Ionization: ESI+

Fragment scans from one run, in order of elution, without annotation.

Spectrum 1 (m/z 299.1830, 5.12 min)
**Major (15-100%)** 299.1810
**Minor (0-15%)** 286.9764	283.1642	263.0737	259.0817	253.1712	199.0272	167.1141	165.0723	155.0875	150.1003	99.9847

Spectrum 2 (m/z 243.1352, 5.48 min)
**Major (15-100%)** 243.1368
**Minor (0-15%)** 219.1217	207.0188	196.8152	165.1574	165.0882	161.0217	155.1018	149.0804	147.0824	143.0063	115.0310

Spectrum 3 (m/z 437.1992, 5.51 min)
**Major (15-100%)** 435.2844	435.2067	433.1931	428.7494	414.7885	411.9340	407.1725	394.9975	390.9668	386.1571	384.9981	381.0121	364.8708	361.1306	360.2728	341.0255	335.1464	318.0674	296.0181	293.2088	246.0062	227.0618	223.0901	218.9363	215.2429	213.0479	206.9260	160.9054	139.1138	105.0474

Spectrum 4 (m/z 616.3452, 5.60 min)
**Major (15-100%)** 616.3419	614.3489	594.7028	580.3294	578.3469	571.6467	557.1357	540.0096	532.2977	526.2710	477.9930	475.9876	455.9904	452.9530	413.9756	393.9599	372.9752	332.9376	329.9340	313.2786	295.0882	293.9679	287.1366	274.9418	266.9125	252.9283	249.9317	248.9197	247.9339	246.9184	245.9399	244.9269	243.9417	232.9246	206.9665	185.9550

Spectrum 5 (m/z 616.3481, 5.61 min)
**Major (15-100%)** 616.3520	582.3251	558.0072	540.0097	503.2927	477.9961	475.9917	448.1125	437.1398	413.9723	413.7830	393.9626	365.3174	351.9683	349.9634	331.9526	329.9547	313.2630	309.9526	289.9468	287.9427	267.9396	247.9308	246.9225	245.9383	244.9241	243.9424	229.9528	229.9154	228.9796	227.9263	212.9166	201.9729	188.0966	164.9702	144.0881

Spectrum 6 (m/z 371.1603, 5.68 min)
**Major (15-100%)** 369.2174	369.0136	360.0069	359.0188	353.2570	351.1216	348.0156	342.4102	339.2336	335.1917	334.2163	331.1125	328.9916	325.0576	315.0489	313.9511	311.0814	269.2649	269.0596	268.2591	247.0890	243.9373	238.0730	235.1455	206.0373	192.1162	183.0212	155.1034	153.0591	136.9294	135.1186	121.0991

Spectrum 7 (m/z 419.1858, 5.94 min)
**Major (15-100%)** 419.1854
**Minor (0-15%)** 417.3163	417.2618	416.2312	416.1828	415.9774	415.1721	413.2287	401.2377	397.1706	390.0190	369.8895	367.0314	357.1793	357.0432	356.2224	340.2316	333.1789	282.9385	281.2284	281.0029	277.1443	276.8030	270.0739	265.9523	259.0838	252.0230	237.0231	203.0502	188.9169	168.0133	164.9998	146.1531	140.1454	128.9833	113.9617

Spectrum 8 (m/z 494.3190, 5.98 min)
**Major (15-100%)** 184.0736
**Minor (0-15%)** 494.3225	492.3524	478.2850	463.0836	455.3322	454.2544	449.1352	439.1583	419.1786	411.1331	398.2166	313.2731	260.0475	220.0992	185.0656	140.9220	104.1076	86.0960

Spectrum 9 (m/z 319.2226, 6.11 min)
**Major (15-100%)** 319.2221	317.1769
**Minor (0-15%)** 317.1209	298.1734	286.1961	283.1422	218.0794	185.0188	150.9591	123.0068	99.1169	97.9930	89.0607	86.0972

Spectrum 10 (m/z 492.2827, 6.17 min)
**Major (15-100%)** 184.0738	124.9986	104.1055
**Minor (0-15%)** 490.3520	489.2921	484.0865	478.3256	473.2692	435.2828	419.1608	413.1227	396.2154	385.2437	371.2161	358.2316	354.8632	350.0929	331.1328	313.2815	299.9744	293.2107	271.1199	265.9483	262.9538	247.9833	207.1050	204.1169	194.1109	162.0597	155.1452	86.0922

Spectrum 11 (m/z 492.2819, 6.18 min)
**Major (15-100%)** 313.2790	184.0733	104.1069
**Minor (0-15%)** 492.2875	490.3180	489.7729	471.3098	458.2653	455.2618	447.0957	440.1934	433.2065	421.3119	412.1307	409.1082	405.2168	405.1700	396.8973	383.9632	382.4483	369.9118	319.8593	313.1235	287.1825	258.1162	251.0813	240.0847	233.0753	220.2156	197.0499	195.1169	193.0807	183.7782	177.1251	159.1119	99.1134

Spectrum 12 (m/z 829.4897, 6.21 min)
**Major (15-100%)** 829.4868	767.0537	245.1347
**Minor (0-15%)** 789.5576	773.5102	771.4799	771.3564	747.6550	720.7684	718.9223	713.3297	610.3620	607.0563	603.1600	573.4737	565.1687	556.6737	550.7387	547.3982	509.2668	508.2349	485.8077	434.2990	365.2027	333.2023	328.0089	323.1444	317.1089	291.1640	258.1106	243.1329	234.9229	217.1511	208.1250	184.0732	161.0944

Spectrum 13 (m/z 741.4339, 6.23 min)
**Major (15-100%)** 741.4396
**Minor (0-15%)** 738.1830	737.5094	721.4462	703.3267	702.0427	698.9765	686.0194	683.4391	655.3329	619.6473	613.0150	597.2875	584.7733	575.3306	547.6262	542.7038	521.2712	510.7725	469.2526	459.1379	431.2863	415.1789	408.3661	403.9184	403.2157	381.2894	369.1927	347.0513	343.1066	341.1998	328.0931	293.1612	280.0638	196.1720	182.1504

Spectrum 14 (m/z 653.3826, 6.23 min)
**Major (15-100%)** 653.3881
**Minor (0-15%)** 651.4726	595.4279	568.2814	539.5704	529.0818	527.2490	504.8073	497.3311	472.2859	470.9825	449.1825	432.1697	417.1875	407.1655	407.0478	396.1645	363.9619	361.1418	337.1170	327.1811	273.1230	237.9251	221.1356	184.0783	157.0507

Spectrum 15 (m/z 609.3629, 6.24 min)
**Major (15-100%)** 609.3682
**Minor (0-15%)** 606.3995	602.7169	577.4020	563.8815	553.3794	552.3553	551.3493	551.2943	548.2156	515.1963	465.0349	449.2165	445.3680	437.3474	431.3474	409.3564	398.9319	385.3298	357.2293	302.1430	284.2582	277.0885	260.0751	257.1054	234.8425

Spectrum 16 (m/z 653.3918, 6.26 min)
**Major (15-100%)** 653.3870
**Minor (0-15%)** 649.4427	645.7998	635.5250	609.2147	607.8429	604.6895	596.3979	596.2759	595.3867	582.2571	573.3767	538.2695	511.2802	477.7661	477.0995	472.1799	458.1617	456.0810	453.9863	441.2548	419.9861	415.9794	413.2626	376.8646	355.1121	321.0034	309.1400	301.1724	283.0727	272.1044	265.9474	229.0344	197.0098	190.0846	184.0714

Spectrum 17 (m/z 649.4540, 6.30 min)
**Major (15-100%)** 649.4462
**Minor (0-15%)** 647.8828	647.4125	647.1697	646.3823	633.2745	629.3635	622.0298	617.7389	616.6047	615.0161	612.1528	607.2421	587.1989	582.3148	580.9949	560.2972	534.9731	437.0334	410.3469	385.3064	369.1764	361.1480	335.2005	319.2175	319.1485	308.9762	284.9722	240.1888	227.0222	213.0753	211.0941	170.9097	162.0813	146.1183

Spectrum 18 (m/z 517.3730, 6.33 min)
**Major (15-100%)** 517.3704
**Minor (0-15%)** 515.2675	514.3107	511.2054	483.5164	472.9844	460.2421	459.2564	459.2212	457.1854	456.2785	448.3886	443.4874	403.2479	401.1270	396.1514	369.0501	363.0968	349.1152	338.0623	278.9084	264.9545	235.1277	228.1353	209.9688	185.1292	184.0718	166.0614	146.9808	104.1055

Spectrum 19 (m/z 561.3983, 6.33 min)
**Major (15-100%)** 561.4016
**Minor (0-15%)** 559.3163	558.3394	551.2546	541.7461	527.2984	523.2892	500.5767	497.3210	488.5911	444.1609	432.2625	429.1451	411.2562	400.2553	400.0648	392.1610	390.2496	376.9126	332.2843	295.1045	280.9781	279.0140	278.1112	277.0232	271.1149	265.0474	251.0820	246.8224	245.9288	244.0477	234.9911	228.8971	225.1137	201.0072	191.1448

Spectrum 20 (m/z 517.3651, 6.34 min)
**Major (15-100%)** 517.3707	184.0727
**Minor (0-15%)** 511.7655	500.3102	480.4178	479.3322	448.2308	447.2209	438.9514	429.2027	425.2741	422.1970	415.1259	413.2170	395.2153	393.2192	379.1732	354.9627	349.4292	296.2126	215.1743	160.1238	147.1203	121.1030	89.0591

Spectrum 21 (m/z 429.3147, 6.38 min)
**Major (15-100%)** 429.3180	411.3661
**Minor (0-15%)** 427.3139	427.2035	421.4772	419.2997	413.3051	411.2315	409.2789	406.6910	396.6569	387.0154	370.1532	370.0407	363.1425	353.0635	341.6899	305.0352	299.1115	297.1518	286.1614	271.2308	267.1519	259.2461	242.9062	240.2119	225.9972	184.0729	179.1010	179.0617	153.1360	153.0941	144.0907	133.1126	125.1397	107.0947

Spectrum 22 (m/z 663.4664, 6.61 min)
**Major (15-100%)** 663.4611	184.0761
**Minor (0-15%)** 661.3552	660.8776	660.5350	660.4482	642.4183	629.4081	619.2423	616.0052	607.3948	603.3801	601.9941	590.0127	587.5744	558.0839	557.1960	529.2784	515.0084	513.0167	485.4388	481.2587	462.1527	442.7219	441.3231	343.2208	321.2367	303.0191	284.1966	265.1611	209.0484	205.1003	199.1462	152.0754	138.9066

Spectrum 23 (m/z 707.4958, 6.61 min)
**Major (15-100%)** 707.4907
**Minor (0-15%)** 705.7997	705.4121	705.3702	704.4044	670.5369	668.9053	652.5776	649.4249	644.0786	640.2388	621.3544	620.1503	601.0205	567.3232	563.2831	536.2307	513.6080	479.2280	451.8441	439.1676	382.9159	345.0380	343.2325	341.1882	337.2065	336.1446	293.1852	284.0303	270.3166	260.1225	244.9898	221.0799	158.9162	117.0628	104.1077

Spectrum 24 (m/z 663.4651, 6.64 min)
**Major (15-100%)** 663.4694
**Minor (0-15%)** 661.4677	661.3766	661.2791	659.9704	644.1326	642.3802	627.1695	622.0209	618.2682	617.8327	617.0614	611.0128	575.2886	532.3325	510.9256	489.3343	485.0223	450.2052	439.2288	413.2739	407.2257	365.2645	349.2292	318.8883	288.2238	282.9812	281.0179	279.1099	249.1934	222.9261	200.8974	185.1076	184.0767	114.9257	109.1066

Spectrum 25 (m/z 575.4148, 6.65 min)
**Major (15-100%)** 575.4126
**Minor (0-15%)** 572.0211	568.2606	567.5452	537.2910	525.1938	518.3752	514.3545	512.9917	512.0892	506.7136	498.5478	477.1450	474.9843	465.2422	414.6528	413.3689	395.3367	384.2244	299.0108	283.0291	268.1992	251.0557	247.2551	184.0732	159.0117	154.9470	135.0794	123.0972	121.0780	104.0710

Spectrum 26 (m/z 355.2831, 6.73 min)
**Major (15-100%)** 355.2803
**Minor (0-15%)** 353.3969	342.6997	334.1997	331.3088	325.7122	323.6938	315.2821	313.7669	313.3053	286.9555	285.2628	282.2934	229.1591	219.0154	211.2046	159.1136	152.0620	143.0518	131.0882	127.0952	111.0474	105.0673	99.0633	80.9500	75.0254

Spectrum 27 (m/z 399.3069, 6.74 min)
**Major (15-100%)** 399.3073
**Minor (0-15%)** 397.3347	397.0020	393.1952	387.0139	381.3690	377.0025	375.9682	369.7702	367.2113	367.0049	365.1578	359.7781	346.9820	329.3262	319.0364	316.8212	287.1586	273.9680	254.2695	210.1208	209.0457	205.0292	184.0735	135.1254	124.9788	115.9641

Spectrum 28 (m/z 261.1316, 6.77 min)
**Major (15-100%)** 261.1289
**Minor (0-15%)** 244.1214	239.0905	238.9906	225.9843	221.0348	220.1224	201.1142	190.0121

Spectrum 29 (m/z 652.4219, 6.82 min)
**Major (15-100%)** 652.4145	649.4261	184.0731
**Minor (0-15%)** 650.4286	605.7280	572.9866	553.1908	509.0238	505.2094	481.2759	466.2564	359.1829	357.2384	302.2181	301.2456	295.1493	276.9594	229.0832	180.1168	168.9615	125.0024

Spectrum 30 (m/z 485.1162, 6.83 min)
**Major (15-100%)** 485.1139	483.3429	469.3309
**Minor (0-15%)** 482.3714	470.3377	469.2915	469.2048	467.3184	464.3513	458.3294	449.1617	438.2393	399.2132	387.2943	371.9220	369.2716	369.1891	361.3106	324.6612	320.9341	316.8755	315.2294	314.2856	313.2766	300.2436	298.9718	277.2476	265.2177	250.1456	199.0682	189.1078	137.1421	133.0943	133.0592	123.0342	104.1073

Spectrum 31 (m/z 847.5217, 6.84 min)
**Major (15-100%)** 847.5184
**Minor (0-15%)** 845.5554	808.0074	789.3989	777.2721	765.1826	765.0157	737.0659	725.8553	716.4488	709.6237	564.2950	519.2396	516.3510	515.7791	480.4665	477.9920	476.4948	459.2332	418.0372	411.1552	389.3209	369.2117	356.3019	348.1719	339.2625	317.2011	282.1801	268.2287	256.1413	240.0553	226.0301	177.0739	157.0910	148.1223	86.0950

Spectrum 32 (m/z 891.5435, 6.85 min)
**Major (15-100%)** 891.5411
**Minor (0-15%)** 889.8833	870.4073	801.0425	793.2735	775.4357	718.9814	677.4288	672.3679	660.4251	653.4351	645.1039	642.1058	622.0199	615.4252	591.2819	584.3730	558.3693	507.2697	507.0088	506.3377	484.2764	477.9830	474.3430	413.1600	384.9804	377.2407	359.1992	339.2373	336.1360	287.1512	284.0222	207.1713	149.1309	80.9495

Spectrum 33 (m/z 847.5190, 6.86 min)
**Major (15-100%)** 847.5243
**Minor (0-15%)** 845.5873	844.5639	844.5067	843.3782	825.5378	823.3631	817.4081	765.3179	761.5793	749.5255	683.5400	640.7917	635.4478	622.1964	619.9883	599.2776	523.4181	515.2673	501.3283	441.5202	427.1303	423.2291	379.2581	256.0107	248.1415	214.0407	193.0678	157.9854	133.0845

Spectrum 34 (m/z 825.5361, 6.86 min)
**Major (15-100%)** 825.5259
**Minor (0-15%)** 823.5765	823.4268	822.2502	791.4622	779.3378	767.7106	643.4823	617.6070	602.2863	582.9709	537.0112	504.8381	490.3719	489.2141	479.0410	446.0260	419.1303	396.3687	368.2518	364.8813	350.2604	343.0973	340.8110	277.2242	253.1442	233.0386	224.2029	221.1682	187.0066	177.1131	145.0993	145.0248	136.9167	135.0675	89.0598

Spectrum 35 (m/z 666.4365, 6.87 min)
**Major (15-100%)** 666.4372	184.0719
**Minor (0-15%)** 663.4995	663.4226	663.1045	636.2148	634.4268	631.3934	607.3350	558.9571	499.3208	483.3820	478.3286	475.3580	450.3046	226.9792	204.9255	185.0760	135.0809	124.9944	86.0989	81.0723

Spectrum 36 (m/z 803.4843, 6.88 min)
**Major (15-100%)** 803.4875
**Minor (0-15%)** 800.9985	800.4266	799.9286	767.3211	759.2104	753.0579	748.4117	688.0616	666.9557	638.4445	629.9180	621.4521	567.3883	478.3167	437.3470	437.2274	433.3312	389.3044	388.9642	352.0655	351.1465	259.1136	237.1081	207.0196	173.0792	107.0852

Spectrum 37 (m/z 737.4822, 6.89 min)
**Major (15-100%)** 737.4739
**Minor (0-15%)** 734.9272	734.4574	715.1298	705.3666	695.0090	690.1379	677.0220	676.4003	654.3869	639.5049	636.4456	617.4561	616.4121	571.2888	529.2589	481.3581	452.0399	447.2126	437.1469	375.1854	368.2591	367.3146	301.0440	290.1637	265.1570	245.1378	244.1147	239.1186	218.0770	184.0719	175.0893	161.0809	159.0757	155.0117	119.0771

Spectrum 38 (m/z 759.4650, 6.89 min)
**Major (15-100%)** 759.4618
**Minor (0-15%)** 716.3290	716.2200	691.5496	686.4413	604.6789	601.0426	591.4891	516.2511	493.5266	473.2899	471.2975	466.3601	455.0598	453.3019	436.9369	406.9703	384.2043	373.2009	358.0248	355.2261	331.1756	298.3378	246.9348	237.1333	215.0343	213.0432	135.0825

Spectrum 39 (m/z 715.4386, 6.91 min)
**Major (15-100%)** 715.4381
**Minor (0-15%)** 713.3969	697.4803	682.5105	679.3955	671.0724	661.4342	660.1128	655.3753	636.5112	635.9229	623.9852	594.0115	593.7451	574.3987	571.3102	570.1724	542.8101	520.2902	517.3315	499.0428	493.2162	475.1830	466.5630	429.0911	367.3310	342.3206	239.2450	201.0333	184.0721	173.0856	165.0885	163.0194	146.9815	101.0596	95.0882

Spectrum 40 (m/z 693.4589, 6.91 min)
**Major (15-100%)** 693.4552
**Minor (0-15%)** 691.4305	653.3720	651.3302	632.1658	622.0308	577.0361	562.9948	561.2898	532.4251	506.3431	483.3093	476.2263	475.0033	437.2552	411.8133	409.9749	401.1270	390.8341	318.0254	305.1738	305.1333	275.0132	267.1208	259.1683	245.1620	227.1365	226.0477	211.0488	185.0849	184.0705	177.1108	173.1040	161.1281	133.1004	133.0831
